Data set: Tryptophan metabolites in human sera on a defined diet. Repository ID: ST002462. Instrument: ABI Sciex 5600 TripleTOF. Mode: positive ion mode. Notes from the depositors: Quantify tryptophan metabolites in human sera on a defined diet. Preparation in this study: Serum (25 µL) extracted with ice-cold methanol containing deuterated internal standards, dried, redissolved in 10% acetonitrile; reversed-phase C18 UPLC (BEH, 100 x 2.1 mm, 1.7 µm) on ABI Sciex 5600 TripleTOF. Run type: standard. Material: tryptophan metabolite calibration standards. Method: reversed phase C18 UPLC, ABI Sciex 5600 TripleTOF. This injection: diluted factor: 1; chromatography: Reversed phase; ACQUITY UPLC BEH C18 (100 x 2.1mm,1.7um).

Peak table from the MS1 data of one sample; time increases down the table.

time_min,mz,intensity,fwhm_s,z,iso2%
19.21,179.127,1.1e2,9,-,-
19.21,301.113,1.1e2,11,-,-
19.21,197.939,1.1e2,14,-,-
19.21,235.160,1.0e2,34,-,-
19.21,91.512,1.0e2,14,-,-
19.21,204.162,9.8e1,34,-,-
19.21,193.108,9.5e1,30,-,-
19.21,174.216,9.4e1,16,-,-
19.21,201.911,9.3e1,7,-,-
19.21,139.054,8.9e1,39,-,-
19.21,195.143,8.9e1,9,-,-
19.21,212.156,8.7e1,9,-,-
19.21,138.142,8.3e1,51,-,-
19.21,135.940,7.5e1,21,-,-
19.21,105.964,7.4e1,25,-,-
19.21,74.938,6.5e1,23,-,-
19.21,97.109,6.2e1,14,-,-
19.21,100.085,5.8e1,30,-,-
19.21,131.130,5.8e1,30,-,-
19.21,119.099,5.7e1,18,-,-
19.21,112.061,5.6e1,18,-,-
19.24,128.969,2.1e2,11,-,-
19.24,220.207,1.6e2,9,-,-
19.24,156.906,1.6e2,14,-,-
19.24,267.153,1.5e2,14,-,-
19.24,225.137,1.4e2,14,-,-
19.24,154.985,1.4e2,21,-,-
19.24,85.948,1.3e2,18,-,-
19.24,137.978,1.3e2,14,-,-
19.24,172.996,1.2e2,9,-,-
19.24,275.194,1.2e2,18,-,-
19.24,150.999,1.1e2,21,-,-
19.24,115.017,8.9e1,16,-,-
19.24,174.098,8.3e1,23,-,-
19.24,99.958,8.2e1,21,-,-
19.24,155.123,7.2e1,11,-,-
19.24,183.094,7.0e1,9,-,-
19.24,123.055,7.0e1,18,-,-
19.24,155.014,6.5e1,11,-,-
19.24,169.117,4.9e1,25,-,-
19.36,93.076,4.0e1,12,-,-
19.36,104.079,2.2e1,12,-,-
19.36,57.037,1.6e1,9,-,-
19.40,67.940,4.5e1,14,-,-
19.40,71.053,2.1e1,14,-,-
19.55,239.116,2.2e2,21,-,-
19.55,75.951,4.9e1,7,-,-
19.55,122.029,4.7e1,11,-,-
19.55,60.085,3.4e1,11,-,-
19.55,64.009,2.9e1,21,-,-
19.55,77.947,2.8e1,14,-,-
19.59,121.037,1.3e2,7,-,-
19.59,182.005,1.3e2,11,-,-
19.59,201.109,1.3e2,21,-,-
19.59,259.961,9.5e1,11,-,-
19.59,172.882,9.2e1,14,-,-
19.59,255.262,8.4e1,14,-,-
19.59,123.976,7.8e1,9,-,-
19.59,134.085,6.1e1,14,-,-
19.59,111.091,5.2e1,11,-,-
19.59,120.979,4.3e1,14,-,-
19.63,225.939,9.2e1,28,-,-
19.63,141.998,5.2e1,21,-,-
19.67,179.124,1.2e2,23,-,-
19.67,213.910,8.8e1,14,-,-
19.67,140.976,7.6e1,44,-,-
19.67,236.195,7.3e1,16,-,-
19.67,109.976,7.1e1,9,-,-
19.67,98.458,6.8e1,21,-,-
19.67,131.131,6.3e1,16,-,-
19.70,143.052,7.8e1,14,-,-
19.70,102.962,7.5e1,21,-,-
19.70,88.021,7.3e1,14,-,-
19.70,127.983,6.5e1,28,-,-
19.74,252.859,7.3e1,14,-,-
